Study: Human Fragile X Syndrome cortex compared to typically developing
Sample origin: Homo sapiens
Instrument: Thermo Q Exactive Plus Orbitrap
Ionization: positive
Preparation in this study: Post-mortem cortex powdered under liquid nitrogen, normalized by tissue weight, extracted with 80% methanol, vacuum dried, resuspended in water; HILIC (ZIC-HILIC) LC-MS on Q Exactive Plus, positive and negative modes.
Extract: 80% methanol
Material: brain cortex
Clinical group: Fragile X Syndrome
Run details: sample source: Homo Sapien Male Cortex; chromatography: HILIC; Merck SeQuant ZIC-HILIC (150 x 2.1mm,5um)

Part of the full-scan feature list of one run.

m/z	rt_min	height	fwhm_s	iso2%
114.060	4.64	7.2e5	19	-
114.066	4.69	3.3e8	23	-
158.096	4.69	2.3e6	6	-
215.154	4.69	1.4e6	7	-
136.048	4.69	9.8e5	22	-
120.081	4.71	3.4e7	10	-
166.086	4.71	3.2e7	9	-
115.063	4.71	3.7e6	17	-
241.154	4.74	1.8e6	39	-
144.066	4.76	6.9e5	50	-
131.049	4.79	9.7e5	9	-
86.060	4.79	8.3e5	23	-
171.076	4.79	6.6e5	37	-
157.079	4.81	1.1e6	7	-
215.154	4.81	6.6e5	7	-
120.081	4.83	5.7e7	7	-
166.086	4.83	5.2e7	7	-
229.154	4.83	2.3e6	33	-
144.982	4.83	1.7e6	6	-
118.065	4.83	1.4e6	12	-
149.060	4.83	8.3e5	16	-
146.980	4.83	8.3e5	7	-
137.046	4.86	3.5e7	4	-
121.084	4.86	5.1e6	16	-
103.055	4.86	5.0e6	12	-
234.077	4.86	1.7e6	16	5
131.049	4.86	8.9e5	9	-
158.081	4.88	2.2e6	23	-
141.066	4.88	1.6e6	16	-
86.060	4.88	1.1e6	6	-
132.102	4.88	9.8e5	6	-
138.043	4.88	8.0e5	6	-
72.081	4.88	6.6e5	17	-
118.066	4.91	1.2e6	10	-
212.095	4.93	1.5e7	32	-
302.124	4.93	2.1e6	11	-
86.097	4.93	1.5e6	7	-
255.145	4.93	8.3e5	23	-
125.071	4.93	6.9e5	19	-
113.108	4.95	3.2e6	36	-
123.055	4.95	1.4e6	26	-
113.035	4.95	1.3e6	19	-
214.091	4.95	7.5e5	32	-
88.076	4.98	3.5e6	11	-
158.081	4.98	2.4e6	16	-
119.035	4.98	8.4e5	7	-
171.113	5.00	1.9e6	119	-
200.128	5.00	7.1e5	39	-
137.046	5.03	3.1e8	9	-
144.102	5.03	2.6e6	9	-
138.043	5.05	5.0e6	10	-
113.108	5.05	3.5e6	28	-
72.081	5.05	8.3e5	16	-
114.055	5.05	7.2e5	27	-
88.076	5.07	3.3e6	18	-
141.066	5.07	3.0e6	26	-
137.040	5.07	2.9e6	11	-
104.071	5.07	1.2e6	40	-
137.054	5.07	7.6e5	7	-
137.029	5.07	6.8e5	11	-
171.149	5.10	5.9e6	61	-
111.092	5.10	2.9e6	13	-
158.096	5.10	2.9e6	6	-
144.982	5.10	2.4e6	7	-
215.154	5.10	2.2e6	7	-
157.079	5.10	2.1e6	9	-
155.154	5.10	2.0e6	6	-
146.980	5.10	1.0e6	9	-
185.111	5.10	9.8e5	9	-
279.093	5.10	7.5e5	7	-
104.107	5.10	7.0e5	6	-
137.046	5.12	4.2e8	6	-
110.035	5.12	1.3e6	13	-
182.104	5.14	2.7e6	20	-
138.043	5.17	6.7e6	14	-
144.102	5.17	5.5e6	9	-
137.041	5.17	3.1e6	17	-
137.051	5.17	2.8e6	21	-
119.035	5.17	2.1e6	16	-
262.165	5.17	2.0e6	33	-
268.140	5.19	3.1e6	18	-
137.050	5.19	2.7e6	20	-
110.035	5.19	1.5e6	7	-
273.084	5.19	1.5e6	18	-
228.098	5.22	1.1e6	31	-
137.063	5.22	7.9e5	9	-
169.097	5.22	6.7e5	18	-
159.028	5.26	2.1e7	27	-
295.066	5.26	5.7e6	24	-
86.097	5.29	1.2e7	13	-
175.002	5.29	3.2e6	27	8
209.092	5.29	1.0e6	18	-
132.102	5.31	2.6e7	21	1
115.123	5.31	6.6e5	77	-
86.097	5.36	1.1e7	14	-
144.102	5.36	7.7e6	13	-
111.092	5.40	3.2e6	7	-
139.123	5.40	2.8e6	118	-
178.123	5.40	2.5e6	88	-
155.154	5.40	1.9e6	7	-
215.154	5.40	1.3e6	7	-
185.111	5.40	9.5e5	6	-
72.081	5.40	7.2e5	18	-
241.079	5.43	2.1e6	33	-
427.108	5.45	1.5e6	16	-
204.123	5.52	3.0e7	27	1
162.076	5.52	7.9e5	38	-
115.123	5.52	7.1e5	17	-
72.081	5.52	7.1e5	6	-
113.108	5.55	3.4e6	14	-
76.076	5.55	9.5e5	14	-
186.112	5.57	3.9e6	24	-
74.097	5.57	3.7e6	41	-
111.092	5.57	2.0e6	11	-
210.196	5.57	6.6e5	187	-
88.076	5.62	2.9e6	14	-
150.058	5.67	8.3e6	6	-
509.160	5.67	8.1e5	19	7
86.097	5.69	1.2e7	9	-
198.087	5.69	5.9e6	17	-
138.043	5.69	2.0e6	7	-
133.032	5.71	5.8e6	7	-
72.081	5.71	7.2e5	19	-
219.097	5.74	1.1e7	14	-
130.050	5.74	5.6e6	20	-
248.149	5.74	2.7e6	26	-
104.053	5.74	2.1e6	7	-
184.060	5.74	1.8e6	20	-
84.045	5.74	1.6e6	10	-
123.055	5.74	9.8e5	11	-
202.071	5.74	6.8e5	13	-
137.046	5.76	1.5e8	10	-
118.086	5.76	9.5e7	23	-
119.090	5.76	5.4e6	23	-
537.168	5.76	2.6e6	19	5
560.154	5.76	1.9e6	27	3
110.035	5.76	7.0e5	19	-
575.124	5.78	9.4e5	27	11
269.088	5.81	1.5e7	20	1
138.043	5.81	2.4e6	13	-
118.091	5.81	7.2e5	23	50
150.058	5.83	2.4e7	13	5
133.032	5.83	9.8e6	9	4
559.150	5.83	7.6e6	27	-
104.053	5.83	3.2e6	16	4
247.092	5.83	2.2e6	21	-
175.071	5.83	2.0e6	19	-
137.050	5.86	9.3e5	20	-
473.178	5.88	1.3e6	19	-
188.128	5.88	7.6e5	26	-
291.070	5.90	7.6e6	34	2
307.044	5.90	4.4e6	34	7
188.071	5.93	1.7e7	19	-
205.097	5.95	8.6e6	19	-
111.092	5.95	1.7e6	23	-
146.060	5.95	9.2e5	20	-
98.985	5.98	1.2e6	102	-
189.087	6.00	1.9e6	22	-
251.069	6.00	9.2e5	20	-
170.092	6.05	2.1e6	6	-
171.113	6.05	1.6e6	46	-
201.087	6.07	6.8e6	23	-
130.159	6.07	1.2e6	58	-
176.038	6.10	1.5e6	20	-
158.027	6.10	6.6e5	20	-
171.149	6.12	3.9e6	17	-
114.092	6.12	6.6e5	191	-
113.108	6.14	3.6e6	30	-
88.076	6.14	3.2e6	65	-
194.048	6.14	1.6e6	42	5
112.051	6.17	4.9e6	9	-
123.055	6.19	1.4e6	117	-
138.055	6.19	1.3e6	28	4
282.119	6.22	1.5e6	19	-
186.076	6.22	8.8e5	29	-
139.050	6.22	7.7e5	20	-
115.123	6.22	7.3e5	127	-
113.108	6.24	3.7e6	10	-
244.093	6.24	1.7e6	19	-
244.079	6.24	1.2e6	39	-
487.178	6.24	8.6e5	15	-
204.087	6.27	1.5e6	32	-
266.075	6.27	7.9e5	23	-
224.128	6.29	2.0e6	164	-
171.149	6.31	3.8e6	12	-
187.108	6.31	3.2e6	29	-
157.061	6.31	7.8e5	20	-
170.092	6.34	1.8e7	10	-
111.092	6.36	1.8e6	41	-
215.154	6.36	7.4e5	10	-
72.081	6.41	9.0e6	13	-
203.139	6.43	2.1e6	45	-
104.071	6.43	1.2e6	29	-
170.092	6.46	2.6e7	10	1
124.087	6.46	5.2e6	22	-
113.108	6.46	3.6e6	20	-
72.081	6.51	1.2e7	7	-
267.059	6.53	1.3e6	17	-
160.097	6.53	9.9e5	22	-
170.093	6.56	2.2e7	9	-
104.071	6.56	1.1e6	32	-
72.081	6.58	1.3e7	4	-
234.077	6.58	2.0e6	27	-
130.086	6.58	7.0e5	20	-
212.095	6.60	1.5e7	128	-
310.176	6.60	1.1e6	39	-
217.118	6.60	1.0e6	33	-
72.081	6.63	1.3e7	7	-
215.154	6.68	8.4e5	6	-
152.057	6.72	1.0e7	10	-
70.066	6.75	6.3e6	9	-
113.108	6.75	3.0e6	9	-
74.097	6.77	4.0e6	59	-
111.092	6.77	1.1e6	6	-
152.057	6.80	1.1e7	6	-
284.099	6.80	6.2e6	19	2
322.055	6.80	2.5e6	27	-
589.172	6.80	9.1e5	19	-
116.066	6.80	8.6e5	7	-
198.089	6.82	6.7e6	20	1
306.081	6.82	4.9e6	27	-
241.154	6.82	2.1e6	22	-
189.123	6.82	7.1e5	19	-
116.071	6.84	1.3e8	20	-
139.123	6.84	1.7e6	20	-
146.092	6.84	8.1e5	17	-
70.066	6.87	8.7e6	16	-
206.102	6.89	1.9e6	27	-
91.055	6.89	1.0e6	10	-
136.076	6.92	6.1e6	9	-
116.067	6.92	8.8e5	12	-
116.075	6.92	8.6e5	20	-
163.053	6.96	1.6e6	52	-
182.081	6.99	1.9e7	10	-
171.149	6.99	3.9e6	68	-
91.055	6.99	1.7e6	13	-
162.112	7.01	5.8e7	9	-
136.076	7.01	7.8e6	6	-
165.055	7.01	6.4e6	17	-
146.118	7.01	3.5e6	9	-
123.044	7.01	3.1e6	17	-
229.155	7.01	2.8e6	20	-
113.108	7.01	2.7e6	12	-
119.049	7.01	2.2e6	17	-
250.051	7.01	8.3e5	78	-
95.050	7.01	7.6e5	17	-
147.044	7.04	1.8e6	17	-
213.098	7.08	1.6e6	124	-
175.058	7.11	3.2e6	14	-
113.108	7.11	2.8e6	9	-
139.123	7.11	1.7e6	12	-
111.092	7.11	1.5e6	25	-
134.081	7.11	9.7e5	14	-
217.155	7.11	8.1e5	17	-
88.076	7.13	3.3e6	10	-
122.081	7.13	1.9e6	12	-
385.128	7.18	6.8e6	19	5
162.112	7.20	1.3e8	16	1
146.118	7.23	9.5e6	16	-
160.133	7.23	1.9e6	19	9
139.123	7.23	1.9e6	39	-
213.123	7.25	8.5e5	33	-
162.121	7.28	6.8e5	17	-
173.092	7.30	2.7e6	23	-
244.129	7.30	1.1e6	25	-
274.187	7.30	9.3e5	22	-
111.092	7.32	1.7e6	36	-
215.154	7.32	1.2e6	6	-
166.053	7.35	8.9e5	16	-
666.132	7.37	8.8e5	25	6
246.181	7.40	7.5e5	20	-
203.053	7.42	3.0e6	19	-
279.118	7.42	6.7e5	17	-
203.103	7.45	1.3e6	20	-
118.086	7.47	7.2e6	13	-
104.071	7.47	3.9e6	20	-
157.079	7.47	1.4e6	28	-
98.985	7.47	1.4e6	75	-
247.058	7.49	2.3e6	16	-
269.040	7.49	7.0e5	16	-
262.128	7.52	2.3e6	17	-
270.119	7.52	7.3e5	20	-
113.108	7.57	2.6e6	17	-
304.096	7.59	1.1e6	19	6
205.068	7.64	1.8e7	13	1
233.063	7.64	1.3e6	14	-
241.129	7.64	7.2e5	14	-
74.097	7.66	4.8e6	59	-
156.077	7.71	2.0e6	7	-
247.140	7.71	1.9e6	16	-
183.086	7.71	1.1e6	14	-
191.103	7.73	3.2e6	14	-
203.223	7.73	1.7e6	78	-
296.066	7.73	1.5e6	19	-
280.092	7.76	7.0e6	17	-
274.092	7.78	2.4e6	17	-
90.055	7.78	1.0e6	6	-
156.077	7.81	5.3e6	6	-
290.134	7.81	4.8e6	17	-
176.092	7.81	1.3e6	16	-
292.102	7.81	1.1e6	14	-
336.087	7.83	3.8e6	17	-
537.194	7.83	1.2e6	21	-
110.071	7.85	2.8e6	9	-
310.113	7.85	1.2e6	17	-
125.000	7.85	1.2e6	11	-
258.150	7.85	1.0e6	17	-
448.174	7.85	6.5e5	13	-
74.061	7.88	1.7e6	16	-
113.108	7.88	1.5e6	21	-
86.097	7.88	7.4e5	13	-
156.077	7.90	7.9e6	11	-
120.066	7.90	5.7e6	16	-
258.110	7.93	6.5e8	21	1
104.107	7.93	2.1e7	17	-
133.074	7.93	7.3e6	4	-
184.073	7.93	3.6e6	21	-
259.107	7.93	2.5e6	20	-
102.055	7.93	1.6e6	16	-
132.070	7.95	6.8e6	26	-
362.083	7.95	3.7e6	19	-
125.000	7.95	1.4e6	11	-
515.212	7.97	1.6e7	14	4
284.106	7.97	3.2e6	19	-
361.087	7.97	1.0e6	16	-
283.110	7.97	8.6e5	17	-
133.074	8.00	1.5e7	9	-
262.102	8.00	2.8e6	14	-
105.111	8.00	1.1e6	23	-
133.080	8.02	6.3e7	7	-
114.066	8.02	1.3e7	7	-
90.055	8.04	3.6e7	10	-
389.179	8.04	1.3e7	16	-
261.604	8.04	7.6e5	16	-
132.073	8.07	1.3e7	10	-
348.070	8.07	4.0e6	31	-
132.067	8.07	2.1e6	24	-
132.090	8.07	1.8e6	16	-
104.107	8.09	1.4e7	11	-
132.093	8.09	3.9e6	10	-
132.063	8.09	3.8e6	6	-
132.125	8.09	1.6e6	20	-
134.083	8.09	1.4e6	30	-
133.074	8.14	1.9e7	9	-
114.066	8.14	1.6e7	6	-
132.082	8.14	1.3e7	27	-
132.081	8.14	1.0e7	18	-
132.027	8.14	1.8e6	16	-
132.085	8.16	3.3e6	21	-
87.056	8.16	7.6e5	24	-
133.080	8.19	7.9e7	21	-
130.050	8.19	9.9e6	6	-
115.050	8.19	1.1e6	26	-
90.055	8.21	4.0e7	16	-
263.146	8.21	2.1e7	20	-
132.077	8.23	1.7e9	26	-
133.074	8.26	2.0e7	13	-
114.066	8.26	1.9e7	14	-
136.048	8.26	9.2e5	11	-
154.059	8.26	7.7e5	16	-
129.066	8.28	1.8e7	10	-
91.059	8.28	1.6e6	26	-
132.061	8.30	3.7e6	26	-
132.087	8.30	2.4e6	18	-
132.126	8.30	1.6e6	11	-
343.164	8.33	9.8e5	11	-
361.164	8.33	7.9e5	9	-
84.045	8.35	3.4e7	7	-
664.116	8.35	1.4e6	33	-
132.028	8.35	1.4e6	16	-
126.022	8.38	4.3e6	6	-
230.096	8.38	3.1e6	16	-
169.058	8.38	1.8e6	13	-
147.070	8.38	1.3e6	7	-
129.066	8.40	2.9e7	10	-
83.061	8.40	4.0e6	16	-
261.144	8.40	1.3e6	18	-
203.223	8.40	1.3e6	73	-
104.071	8.40	1.2e6	4	-
146.092	8.42	2.6e6	7	-
171.076	8.42	8.1e5	13	-
147.076	8.45	2.3e8	16	1
130.050	8.45	2.2e8	17	1
131.053	8.45	1.2e7	17	8
118.086	8.45	5.8e6	9	-
101.071	8.45	5.2e6	13	-
86.060	8.45	2.3e6	6	-
148.060	8.47	2.1e6	4	-
148.073	8.47	1.8e6	14	-
102.055	8.47	1.8e6	11	-
84.045	8.49	4.9e7	11	-
147.070	8.49	1.6e6	11	-
119.086	8.49	7.1e5	74	-
104.071	8.52	2.9e7	6	-
126.022	8.52	1.2e7	13	4
190.071	8.52	3.4e6	18	-
256.092	8.52	1.6e6	21	-
147.081	8.52	1.3e6	14	-
130.054	8.52	1.2e6	21	-
74.097	8.54	3.8e6	17	-
